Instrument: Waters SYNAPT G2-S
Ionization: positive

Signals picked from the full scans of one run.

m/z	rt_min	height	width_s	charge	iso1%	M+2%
275.879	4.62	9.3e1	3	-	-	-
372.025	4.63	2.0e2	2	-	-	-
111.087	4.63	1.6e2	3	-	-	-
161.089	4.63	1.5e2	4	-	-	-
741.042	4.63	8.0e1	3	-	-	-
207.977	4.63	2.1e2	1	-	-	-
197.119	4.63	1.9e2	2	-	-	-
624.104	4.63	1.8e2	11	-	-	-
144.075	4.63	1.4e2	3	-	-	-
100.954	4.64	2.7e2	2	-	-	-
372.526	4.64	2.6e2	2	-	-	-
100.928	4.64	1.8e2	2	-	-	-
169.900	4.64	1.5e2	3	-	-	-
363.061	4.64	6.2e1	3	-	-	-
218.919	4.65	3.5e2	2	-	-	-
280.858	4.65	1.4e2	5	-	-	-
302.808	4.65	1.0e2	4	-	-	-
93.972	4.65	9.7e1	4	-	-	-
214.908	4.65	3.7e2	5	-	-	-
125.981	4.65	2.2e2	8	-	-	-
301.061	4.65	2.0e2	4	-	-	-
397.478	4.65	1.5e2	2	-	-	-
178.114	4.65	1.4e2	2	-	-	-
118.916	4.65	8.1e1	3	-	-	-
192.932	4.65	2.3e2	1	-	-	-
130.059	4.65	2.0e2	3	-	-	-
413.249	4.65	2.0e2	2	-	-	-
134.937	4.65	1.9e2	7	-	-	-
131.946	4.65	1.8e2	7	-	-	-
98.980	4.65	1.6e2	6	-	-	-
591.023	4.65	1.5e2	3	-	-	-
172.969	4.65	1.3e2	2	-	-	-
109.965	4.65	9.0e1	2	-	-	-
371.016	4.66	3.5e2	2	-	-	-
118.082	4.66	2.9e2	4	-	-	-
177.119	4.66	2.0e2	4	-	-	-
124.950	4.66	1.2e2	4	-	-	-
185.915	4.66	8.3e1	2	-	-	-
710.116	4.66	7.7e1	3	-	-	-
349.058	4.67	2.6e2	2	-	-	-
195.113	4.67	2.6e2	5	-	-	-
262.849	4.67	2.5e2	2	-	-	-
710.105	4.67	2.2e2	3	-	-	-
177.951	4.67	2.0e2	7	-	-	-
165.904	4.67	1.9e2	5	-	-	-
219.887	4.67	1.6e2	3	-	-	-
341.082	4.67	1.2e2	5	-	-	-
179.981	4.67	1.1e2	4	-	-	-
159.052	4.67	5.7e2	2	-	-	-
140.954	4.67	2.6e2	3	-	-	-
790.311	4.67	2.2e2	2	-	-	-
143.952	4.67	1.7e2	3	-	-	-
290.843	4.67	8.8e1	3	-	-	-
140.063	4.68	1.8e2	4	-	-	-
114.943	4.68	1.4e2	2	-	-	-
218.855	4.68	1.1e2	4	-	-	-
191.932	4.69	4.9e2	3	-	-	-
395.659	4.69	1.7e2	4	-	-	-
597.654	4.69	1.6e2	7	-	-	-
199.172	4.69	1.5e2	8	-	-	-
741.031	4.69	1.6e2	2	-	-	-
186.889	4.69	1.1e2	2	-	-	-
246.850	4.69	3.5e2	1	-	-	-
372.024	4.69	2.6e2	2	-	-	-
389.993	4.69	2.6e2	3	-	-	-
624.607	4.69	2.6e2	4	-	-	-
152.050	4.69	2.0e2	10	-	-	-
233.067	4.69	1.1e2	5	-	-	-
261.114	4.70	2.5e2	2	-	-	-
364.043	4.70	2.3e2	3	-	-	-
382.511	4.70	2.2e2	2	-	-	-
149.960	4.70	1.8e2	3	-	-	-
279.851	4.70	9.4e1	2	-	-	-
208.935	4.70	4.3e2	2	-	-	-
151.916	4.70	1.9e2	12	-	-	-
98.981	4.70	1.8e2	6	-	-	-
131.923	4.70	1.5e2	3	-	-	-
113.935	4.70	1.3e2	1	-	-	-
155.968	4.70	2.3e2	4	-	-	-
110.956	4.70	1.4e2	4	-	-	-
71.927	4.70	1.4e2	2	-	-	-
258.875	4.71	4.4e2	1	-	-	-
428.017	4.71	3.9e2	6	-	-	-
114.959	4.71	2.5e2	3	-	-	-
279.853	4.71	2.5e2	2	-	-	-
213.880	4.71	2.4e2	5	-	-	-
261.117	4.71	4.1e2	1	-	-	-
149.017	4.71	3.5e2	2	-	-	-
218.098	4.71	2.5e2	3	-	-	-
145.030	4.71	2.1e2	3	-	-	-
144.076	4.71	1.8e2	5	-	-	-
138.984	4.71	1.4e2	2	-	-	-
295.823	4.71	1.2e2	2	-	-	-
193.899	4.72	1.9e2	4	-	-	-
690.131	4.72	1.7e2	3	-	-	-
303.871	4.72	9.1e1	4	-	-	-
390.503	4.72	1.9e2	2	-	-	-
219.888	4.72	1.4e2	8	-	-	-
236.929	4.72	3.9e2	9	-	-	-
111.964	4.72	3.2e2	8	-	-	-
429.221	4.72	1.7e2	2	-	-	-
210.924	4.72	1.5e2	2	-	-	-
100.928	4.73	3.7e2	3	-	-	-
181.978	4.73	3.2e2	2	-	-	-
261.120	4.73	2.9e2	2	-	-	-
349.056	4.73	2.8e2	5	-	-	-
307.847	4.73	2.0e2	8	-	-	-
199.172	4.73	1.2e2	2	-	-	-
588.986	4.73	8.8e1	2	-	-	-
185.916	4.74	1.7e2	3	-	-	-
710.112	4.74	1.4e2	3	-	-	-
117.930	4.74	4.8e2	9	-	-	-
372.025	4.74	4.0e2	2	-	-	-
341.079	4.74	2.2e2	2	-	-	-
131.924	4.74	2.1e2	13	-	-	-
347.800	4.74	1.6e2	2	-	-	-
397.479	4.74	1.1e2	6	-	-	-
331.834	4.74	8.0e1	2	-	-	-
553.076	4.74	7.2e1	2	-	-	-
167.910	4.75	4.5e2	2	-	-	-
397.980	4.75	3.0e2	7	-	-	-
428.024	4.75	2.5e2	3	-	-	-
742.041	4.75	2.4e2	6	-	-	-
138.967	4.75	1.8e2	5	-	-	-
173.863	4.75	1.3e2	4	-	-	-
201.880	4.75	4.4e2	2	-	-	-
173.071	4.75	4.4e2	3	-	-	-
141.978	4.75	4.3e2	4	-	-	-
301.064	4.75	2.7e2	3	-	-	-
726.063	4.75	2.4e2	4	-	-	-
122.055	4.75	1.4e2	3	-	-	-
295.826	4.75	1.2e2	3	-	-	-
175.913	4.75	1.2e2	7	-	-	-
202.888	4.75	1.1e2	3	-	-	-
141.930	4.75	8.8e1	3	-	-	-
189.929	4.77	2.2e2	9	-	-	-
512.066	4.77	1.9e2	1	-	-	-
179.982	4.77	1.8e2	5	-	-	-
243.106	4.77	1.7e2	8	-	-	-
131.945	4.77	1.4e2	8	-	-	-
246.852	4.77	4.2e2	7	-	-	-
275.876	4.77	4.0e2	5	-	-	-
195.113	4.77	2.6e2	6	-	-	-
131.965	4.78	1.8e2	6	-	-	-
194.108	4.79	5.4e2	5	-	-	-
268.898	4.79	5.2e2	6	-	-	-
690.125	4.79	3.3e2	3	-	-	-
184.878	4.79	2.6e2	5	-	-	-
742.034	4.79	1.9e2	6	-	-	-
114.959	4.79	1.6e2	6	-	-	-
88.977	4.79	1.2e2	5	-	-	-
173.923	4.79	9.1e1	5	-	-	-
428.017	4.79	5.2e2	10	-	-	-
364.039	4.79	4.6e2	3	-	-	-
217.850	4.79	2.9e2	13	-	-	-
382.512	4.79	2.4e2	5	-	-	-
169.900	4.79	2.3e2	6	-	-	-
97.957	4.79	1.9e2	11	-	-	-
207.976	4.79	1.5e2	4	-	-	-
223.898	4.82	3.7e2	5	-	-	-
173.071	4.82	3.5e2	11	-	-	-
125.981	4.82	2.4e2	6	-	-	-
186.948	4.82	1.3e2	5	-	-	-
100.952	4.82	4.6e2	5	-	-	-
389.991	4.82	4.1e2	4	-	-	-
241.872	4.82	3.1e2	6	-	-	-
347.802	4.82	2.3e2	8	-	-	-
145.924	4.82	2.3e2	6	-	-	-
591.023	4.83	2.8e2	6	-	-	-
183.105	4.83	2.5e2	5	-	-	-
177.120	4.83	2.4e2	5	-	-	-
161.089	4.83	1.8e2	12	-	-	-
179.056	4.83	1.2e2	7	-	-	-
726.075	4.84	2.0e2	7	-	-	-
398.479	4.84	1.8e2	7	2	66	-
138.964	4.84	1.2e2	3	-	-	-
149.017	4.85	3.5e2	5	-	-	-
139.978	4.85	2.5e2	5	-	-	-
395.656	4.85	1.3e2	3	-	-	-
206.930	4.85	1.1e2	3	-	-	-
261.117	4.85	6.4e2	7	-	-	-
214.910	4.85	3.9e2	2	-	-	-
187.917	4.85	1.0e2	3	-	-	-
290.848	4.85	9.7e1	1	-	-	-
212.872	4.85	8.7e1	2	-	-	-
742.039	4.86	2.8e2	4	-	-	-
616.627	4.86	2.6e2	7	-	-	-
233.069	4.86	2.0e2	9	-	-	-
181.920	4.86	1.9e2	2	-	-	-
197.895	4.86	1.3e2	4	-	-	-
307.848	4.86	1.3e2	1	-	-	-
87.941	4.86	9.8e1	1	-	-	-
710.110	4.86	2.6e2	2	-	-	-
213.880	4.86	2.5e2	2	-	-	-
390.996	4.86	2.3e2	10	-	-	-
166.952	4.86	2.2e2	5	-	-	-
790.308	4.86	1.8e2	4	-	-	-
215.879	4.86	1.7e2	4	-	-	-
150.909	4.86	1.5e2	1	-	-	-
389.993	4.86	3.9e2	2	-	-	-
156.035	4.86	2.3e2	1	-	-	-
195.921	4.86	1.9e2	2	-	-	-
98.965	4.86	1.7e2	4	-	-	-
197.121	4.86	1.4e2	2	-	-	-
624.108	4.87	3.3e2	2	-	-	-
152.050	4.87	2.4e2	2	-	-	-
115.960	4.87	2.3e2	2	-	-	-
165.905	4.87	1.7e2	8	-	-	-
71.926	4.87	1.6e2	4	-	-	-
218.918	4.87	3.8e2	5	-	-	-
167.910	4.87	3.6e2	15	-	-	-
144.075	4.87	2.2e2	6	-	-	-
218.100	4.87	1.7e2	2	-	-	-
429.220	4.87	1.3e2	3	-	-	-
160.055	4.87	1.0e2	6	-	-	-
194.110	4.87	3.8e2	9	-	-	-
161.006	4.87	2.4e2	9	-	-	-
397.978	4.87	2.4e2	2	-	-	-
98.981	4.87	1.8e2	9	-	-	-
90.973	4.87	1.6e2	2	-	-	-
199.172	4.87	1.4e2	5	-	-	-
173.861	4.87	9.1e1	3	-	-	-
341.079	4.88	2.8e2	7	-	-	-
95.970	4.88	2.7e2	2	-	-	-
247.881	4.88	2.4e2	3	-	-	-
196.904	4.88	1.9e2	4	-	-	-
124.951	4.88	1.5e2	5	-	-	-
184.915	4.88	1.4e2	2	-	-	-
186.891	4.88	1.4e2	2	-	-	-
605.251	4.88	1.2e2	5	-	-	-
133.082	4.88	8.7e1	1	-	-	-
171.142	4.89	5.1e2	2	-	-	-
241.874	4.89	3.4e2	9	-	-	-
130.060	4.89	1.8e2	2	-	-	-
262.849	4.89	1.5e2	2	-	-	-
625.112	4.89	1.1e2	3	-	-	-
281.088	4.89	1.0e2	2	-	-	-
236.928	4.89	3.8e2	6	-	-	-
727.068	4.89	2.8e2	2	-	-	-
210.924	4.89	2.4e2	8	-	-	-
393.989	4.89	1.6e2	2	-	-	-
349.059	4.90	3.1e2	9	-	-	-
241.095	4.90	1.6e2	3	-	-	-
116.971	4.90	3.1e2	2	-	-	-
108.957	4.90	2.4e2	2	-	-	-
155.968	4.90	2.4e2	1	-	-	-
139.958	4.90	1.8e2	7	-	-	-
391.498	4.90	1.5e2	2	-	-	-
200.137	4.90	1.3e2	1	-	-	-
138.966	4.90	1.0e2	2	-	-	-
94.961	4.91	3.6e2	2	-	-	-
99.964	4.91	2.6e2	4	-	-	-
397.475	4.91	2.5e2	4	-	-	-
395.661	4.91	1.8e2	2	-	-	-
218.858	4.91	1.7e2	3	-	-	-
154.960	4.91	1.4e2	2	-	-	-
170.089	4.91	1.4e2	4	-	-	-
177.950	4.91	1.3e2	2	-	-	-
183.105	4.91	2.3e2	7	-	-	-
193.898	4.91	2.2e2	3	-	-	-
236.925	4.91	1.7e2	3	-	-	-
197.122	4.91	1.6e2	1	-	-	-
260.875	4.91	1.2e2	2	-	-	-
426.971	4.91	1.1e2	2	-	-	-
218.097	4.91	2.4e2	4	-	-	-
243.106	4.91	1.5e2	3	-	-	-
149.898	4.91	7.9e1	2	-	-	-
710.104	4.92	3.5e2	5	-	-	-
118.082	4.92	2.9e2	2	-	-	-
97.025	4.92	1.8e2	5	-	-	-
151.917	4.92	1.5e2	2	-	-	-
181.977	4.92	1.1e2	2	-	-	-
512.071	4.93	4.5e2	3	-	-	-
258.876	4.93	3.5e2	4	-	-	-
364.538	4.93	1.2e2	2	-	-	-
133.921	4.93	1.1e2	3	-	-	-
726.073	4.93	4.1e2	3	-	-	-
372.028	4.93	3.0e2	3	-	-	-
372.523	4.93	2.9e2	4	-	-	-
301.062	4.93	2.0e2	4	-	-	-
187.914	4.93	1.1e2	2	-	-	-
201.879	4.93	3.0e2	3	-	-	-
213.880	4.93	2.4e2	4	-	-	-
223.898	4.93	1.9e2	4	-	-	-
742.049	4.93	1.8e2	2	-	-	-
398.481	4.94	2.6e2	6	-	-	-
138.959	4.94	2.5e2	3	-	-	-
140.063	4.94	2.1e2	4	-	-	-
242.875	4.94	2.1e2	5	-	-	-
130.002	4.94	1.9e2	4	-	-	-
131.945	4.94	1.7e2	3	-	-	-
156.884	4.94	1.7e2	3	-	-	-
98.968	4.94	1.7e2	7	-	-	-
229.133	4.94	1.5e2	3	-	-	-
279.853	4.94	1.4e2	3	-	-	-
219.890	4.94	1.3e2	2	-	-	-
117.930	4.94	6.2e2	10	-	-	-
177.120	4.94	2.5e2	1	-	-	-
145.029	4.94	1.6e2	5	-	-	-
355.552	4.95	3.4e2	3	-	-	-
114.966	4.95	3.0e2	3	-	-	-
95.969	4.95	2.5e2	4	-	-	-
142.955	4.95	2.0e2	6	-	-	-
790.315	4.95	2.9e2	3	-	-	-
624.601	4.95	2.1e2	1	-	-	-
390.997	4.95	1.7e2	2	-	-	-
741.033	4.96	2.7e2	7	-	-	-
210.924	4.96	2.4e2	2	-	-	-
392.797	4.96	1.9e2	2	-	-	-
476.997	4.96	3.7e2	11	-	-	-
382.512	4.96	3.2e2	4	-	-	-
347.802	4.96	2.1e2	2	-	-	-
233.067	4.96	2.0e2	1	-	-	-
247.883	4.96	1.9e2	4	-	-	-
101.960	4.96	1.6e2	4	-	-	-
171.143	4.97	2.8e2	1	-	-	-
285.868	4.97	1.3e2	2	-	-	-
290.849	4.97	1.3e2	3	-	-	-
152.049	4.97	1.3e2	3	-	-	-
243.876	4.97	1.3e2	4	-	-	-
173.923	4.97	1.8e2	2	-	-	-
398.985	4.97	1.5e2	2	-	-	-
131.944	4.97	1.4e2	4	-	-	-
229.129	4.97	1.1e2	2	-	-	-
214.908	4.98	5.4e2	5	-	-	-
364.543	4.98	3.0e2	3	-	-	-
275.876	4.98	2.8e2	13	-	-	-
197.894	4.98	2.2e2	1	-	-	-
166.082	4.98	1.0e2	3	-	-	-
233.069	4.99	1.6e2	6	-	-	-
624.618	4.99	1.4e2	4	-	-	-
605.251	4.99	1.4e2	7	-	-	-
161.091	4.99	2.1e2	6	-	-	-
241.874	4.99	4.2e2	3	-	-	-
397.480	4.99	3.0e2	5	-	-	-
173.042	4.99	2.5e2	3	-	-	-
459.988	4.99	2.0e2	2	-	-	-
262.846	4.99	1.6e2	3	-	-	-
295.823	4.99	1.5e2	6	-	-	-
208.933	5.00	2.8e2	3	-	-	-
726.076	5.00	2.0e2	4	-	-	-
175.912	5.00	1.4e2	2	-	-	-
138.958	5.00	2.3e2	4	-	-	-
122.054	5.00	1.6e2	4	-	-	-
145.030	5.00	1.4e2	3	-	-	-
140.989	5.00	1.2e2	7	-	-	-
235.016	5.00	9.8e1	3	-	-	-
624.608	5.01	4.2e2	3	-	-	-
372.526	5.01	4.1e2	4	-	-	-
177.950	5.01	2.1e2	4	-	-	-
193.910	5.03	1.2e2	6	-	-	-
143.953	5.04	1.7e2	8	-	-	-
140.955	5.04	1.7e2	3	-	-	-
173.071	5.05	3.2e2	6	-	-	-
690.133	5.05	2.2e2	3	-	-	-
210.924	5.05	1.9e2	4	-	-	-
392.797	5.05	1.8e2	2	-	-	-
181.980	5.05	1.3e2	14	-	-	-
345.069	5.06	3.7e2	3	-	-	-
187.916	5.06	1.6e2	3	-	-	-
157.998	5.06	1.2e2	4	-	-	-
219.045	5.07	6.3e2	13	-	-	-
194.111	5.07	3.9e2	8	-	-	-
218.098	5.07	1.6e2	7	-	-	-
100.928	5.07	1.5e2	3	-	-	-
209.972	5.07	1.2e2	3	-	-	-
268.899	5.07	3.8e2	5	-	-	-
690.120	5.07	2.7e2	8	-	-	-
152.051	5.07	2.2e2	7	-	-	-
138.966	5.07	1.6e2	5	-	-	-
141.929	5.07	1.5e2	7	-	-	-
260.926	5.07	1.2e2	1	-	-	-
109.966	5.07	9.4e1	2	-	-	-
183.105	5.07	3.0e2	8	-	-	-
116.973	5.07	2.6e2	3	-	-	-
246.849	5.07	2.5e2	2	-	-	-
193.918	5.08	2.8e2	2	-	-	-
145.924	5.08	2.7e2	7	-	-	-
364.044	5.08	1.8e2	5	-	-	-
115.959	5.08	3.6e2	2	-	-	-
124.951	5.08	2.9e2	1	-	-	-
191.924	5.08	1.9e2	3	-	-	-
711.107	5.08	1.5e2	3	-	-	-
355.558	5.08	1.0e2	2	-	-	-
591.029	5.09	2.0e2	5	-	-	-
128.965	5.09	1.3e2	2	-	-	-
261.116	5.10	5.4e2	4	-	-	-
258.875	5.10	3.5e2	18	-	-	-
726.081	5.10	2.8e2	3	-	-	-
213.879	5.10	2.4e2	3	-	-	-
413.250	5.10	2.3e2	1	-	-	-
301.062	5.10	2.2e2	3	-	-	-
179.055	5.10	1.8e2	8	-	-	-
155.967	5.10	1.6e2	4	-	-	-
364.538	5.10	1.6e2	4	-	-	-
101.960	5.10	1.6e2	4	-	-	-
303.872	5.10	1.4e2	2	-	-	-
197.900	5.10	9.8e1	4	-	-	-
165.904	5.10	2.9e2	2	-	-	-
156.955	5.10	2.6e2	11	-	-	-
